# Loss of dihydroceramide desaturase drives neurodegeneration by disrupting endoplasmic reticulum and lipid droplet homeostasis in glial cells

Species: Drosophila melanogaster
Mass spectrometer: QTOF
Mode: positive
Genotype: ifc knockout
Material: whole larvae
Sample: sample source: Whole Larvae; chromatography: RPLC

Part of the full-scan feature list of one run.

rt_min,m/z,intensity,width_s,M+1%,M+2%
1.25,1083.384,2.1e3,3,-,-
1.25,664.855,2.1e3,3,-,-
1.25,1159.183,2.0e3,4,-,-
1.25,819.419,2.0e3,3,-,-
1.25,834.399,2.0e3,3,-,-
1.25,1084.188,2.0e3,3,-,-
1.25,1354.729,2.0e3,2,-,-
1.25,1470.706,2.0e3,2,-,-
1.25,859.441,1.9e3,2,-,-
1.26,646.644,8.8e3,5,-,-
1.26,608.615,6.4e3,5,-,-
1.26,405.009,5.2e3,3,-,-
1.26,144.066,4.7e3,3,-,-
1.26,1297.199,4.2e3,6,92,-
1.26,1271.035,4.1e3,4,139,-
1.26,746.097,3.8e3,5,-,-
1.26,741.420,3.8e3,4,-,-
1.26,744.083,3.4e3,4,-,-
1.26,1083.788,3.3e3,5,-,-
1.26,1037.765,3.0e3,4,-,-
1.26,1083.583,2.9e3,5,-,-
1.26,630.828,2.9e3,3,87,-
1.26,1354.228,2.7e3,5,-,-
1.26,1354.480,2.7e3,4,-,-
1.26,767.434,2.7e3,2,-,-
1.26,832.951,2.3e3,2,-,-
1.26,126.055,2.1e3,4,-,-
1.26,713.367,2.0e3,2,-,-
1.26,702.367,1.8e3,2,-,-
1.26,527.294,1.8e3,4,-,-
1.26,443.875,1.7e3,3,-,-
1.27,768.537,7.4e3,3,41,-
1.27,1328.643,4.8e3,5,-,-
1.27,647.328,3.4e3,2,-,-
1.27,1271.191,3.1e3,2,185,-
1.27,847.458,3.1e3,4,93,-
1.27,235.653,2.9e3,2,-,-
1.27,1467.542,2.5e3,7,-,-
1.27,528.312,2.5e3,2,-,-
1.27,676.355,2.5e3,2,74,-
1.27,430.904,2.5e3,3,128,-
1.27,441.332,2.4e3,2,-,-
1.27,665.312,2.3e3,4,-,-
1.27,1467.706,2.3e3,3,-,-
1.27,671.360,2.1e3,3,-,-
1.27,1030.273,1.9e3,3,-,-
1.27,812.416,1.8e3,2,-,-
1.28,414.242,9.8e3,3,41,-
1.28,869.129,9.6e3,2,32,-
1.28,645.849,8.3e3,4,40,-
1.28,786.164,7.1e3,4,33,-
1.28,613.159,6.9e3,4,-,-
1.28,827.469,4.1e3,3,-,-
1.28,642.386,3.9e3,3,-,-
1.28,889.902,3.3e3,3,93,-
1.28,457.274,2.8e3,3,-,-
1.28,617.362,2.7e3,3,-,-
1.28,770.412,2.4e3,2,-,-
1.28,811.427,2.2e3,3,-,-
1.28,626.340,1.8e3,2,-,-
1.28,658.361,1.6e3,3,-,-
1.28,403.253,9.8e3,3,-,-
1.28,202.132,5.4e3,3,-,-
1.28,438.011,4.5e3,3,-,-
1.28,622.345,3.9e3,3,55,-
1.28,689.076,3.6e3,2,-,-
1.28,925.155,3.4e3,3,-,-
1.28,878.468,3.3e3,5,-,-
1.28,350.226,3.2e3,3,-,-
1.28,675.333,3.2e3,3,-,-
1.28,170.165,3.0e3,5,-,-
1.28,660.330,2.9e3,3,-,-
1.28,287.244,2.8e3,4,-,-
1.28,385.713,2.5e3,2,-,-
1.28,616.327,2.3e3,2,-,-
1.28,531.292,2.2e3,2,-,-
1.28,403.725,2.2e3,2,-,-
1.28,279.687,2.1e3,3,-,-
1.28,561.307,2.1e3,3,-,-
1.28,613.323,1.9e3,4,-,-
1.28,573.308,1.7e3,2,-,-
1.29,274.212,4.9e3,4,-,-
1.29,355.234,4.4e3,4,-,-
1.29,546.287,4.0e3,3,61,-
1.29,416.285,4.0e3,3,-,-
1.29,684.129,3.9e3,2,-,-
1.29,188.116,3.5e3,2,-,-
1.29,596.113,3.3e3,2,-,-
1.29,112.051,2.8e3,3,-,-
1.29,423.090,2.8e3,2,-,-
1.29,317.218,2.5e3,3,-,-
1.29,470.298,2.4e3,3,-,-
1.29,669.213,2.4e3,2,-,-
1.29,448.229,2.3e3,2,-,-
1.30,1124.026,1.1e4,3,121,-
1.30,273.145,9.3e3,3,-,-
1.30,118.065,8.8e3,3,-,-
1.30,279.156,8.8e3,3,-,-
1.30,206.153,8.2e3,2,-,-
1.30,137.048,7.8e3,3,-,-
1.30,364.065,7.3e3,3,-,-
1.30,203.010,7.2e3,3,-,-
1.30,260.054,6.7e3,3,-,-
1.30,928.269,6.6e3,2,39,-
1.30,207.005,5.5e3,2,-,-
1.30,684.256,5.5e3,3,-,-
1.30,286.213,5.2e3,3,-,-
1.30,91.054,4.9e3,3,-,-
1.30,227.011,4.8e3,2,-,-
1.30,424.193,4.5e3,3,-,-
1.30,489.244,4.4e3,2,-,-
1.30,288.227,4.3e3,3,-,-
1.30,460.252,4.2e3,3,-,-
1.30,610.095,4.1e3,3,-,-
1.30,1132.538,3.9e3,3,146,-
1.30,290.151,3.6e3,3,-,-
1.30,98.096,3.6e3,3,-,-
1.30,784.127,3.6e3,2,-,-
1.30,119.036,3.4e3,2,-,-
1.30,97.029,3.3e3,4,-,-
1.30,351.212,3.3e3,3,-,-
1.30,402.235,3.2e3,3,-,-
1.30,432.153,2.9e3,2,-,-
1.30,198.032,2.6e3,2,-,-
1.30,667.230,2.2e3,2,-,-
1.30,388.255,2.0e3,2,-,-
1.30,447.068,2.0e3,2,-,-
1.30,469.071,2.0e3,2,-,-
1.30,303.200,2.0e3,3,-,-
1.30,302.065,1.7e3,2,-,-
1.31,349.119,9.5e3,1,-,-
1.31,205.154,8.1e3,3,-,-
1.31,261.037,7.6e3,3,-,-
1.31,188.139,7.5e3,3,-,-
1.31,304.162,7.3e3,3,-,-
1.31,766.215,7.1e3,2,-,-
1.31,302.135,6.6e3,2,-,-
1.31,244.129,6.1e3,2,-,-
1.31,221.150,5.4e3,3,-,-
1.31,303.164,5.1e3,2,-,-
1.31,436.160,4.6e3,2,-,-
1.31,333.171,4.5e3,2,-,-
1.31,295.115,4.4e3,1,-,-
1.31,191.139,4.3e3,3,-,-
1.31,346.127,4.1e3,2,-,-
1.31,268.103,4.0e3,2,-,-
1.31,316.141,4.0e3,3,-,-
1.31,601.334,4.0e3,2,-,-
1.31,352.063,3.9e3,2,-,-
1.31,370.197,3.7e3,2,-,-
1.31,410.167,3.7e3,2,-,-
1.31,342.141,3.4e3,2,-,-
1.31,251.071,3.4e3,2,-,-
1.31,247.140,3.2e3,2,-,-
1.31,416.159,3.2e3,2,-,-
1.31,252.108,3.0e3,2,-,-
1.31,244.166,3.0e3,3,-,-
1.31,106.050,3.0e3,2,-,-
1.31,487.168,2.8e3,3,-,-
1.31,301.149,2.8e3,2,-,-
1.31,602.335,2.5e3,3,-,-
1.31,499.288,2.5e3,2,-,-
1.31,347.189,2.5e3,2,-,-
1.31,80.049,2.0e3,2,-,-
1.31,261.146,2.0e3,2,-,-
1.32,282.120,1.0e4,3,-,-
1.32,166.063,1.0e4,3,-,-
1.32,248.114,8.5e3,2,-,-
1.32,325.113,7.3e3,4,-,-
1.32,294.146,5.7e3,2,-,-
1.32,1135.521,5.1e3,3,70,-
1.32,272.172,4.7e3,4,-,-
1.32,229.129,4.6e3,2,-,-
1.32,62.963,4.6e3,3,-,-
1.32,399.146,4.5e3,3,-,-
1.32,225.123,4.1e3,4,-,-
1.32,200.103,3.7e3,2,-,-
1.32,357.056,3.5e3,2,-,-
1.32,133.097,3.5e3,3,-,-
1.32,115.087,3.4e3,3,-,-
1.32,288.203,3.4e3,2,-,-
1.32,445.112,3.3e3,2,-,-
1.32,255.135,3.3e3,4,-,-
1.32,224.113,3.2e3,2,-,-
1.32,297.144,3.2e3,2,-,-
1.32,253.128,3.1e3,2,-,-
1.32,274.185,3.1e3,2,-,-
1.32,445.072,2.9e3,2,-,-
1.32,219.169,2.7e3,3,-,-
1.32,129.103,2.5e3,3,-,-
1.32,313.030,2.5e3,2,-,-
1.32,163.061,2.2e3,2,-,-
1.32,88.086,2.1e3,3,-,-
1.32,407.229,2.0e3,2,-,-
1.32,425.217,1.6e3,4,-,-
1.33,100.076,9.2e3,4,-,-
1.33,171.149,7.5e3,4,-,-
1.33,1146.009,7.4e3,2,107,-
1.33,370.053,6.6e3,2,-,-
1.33,122.071,6.5e3,3,-,-
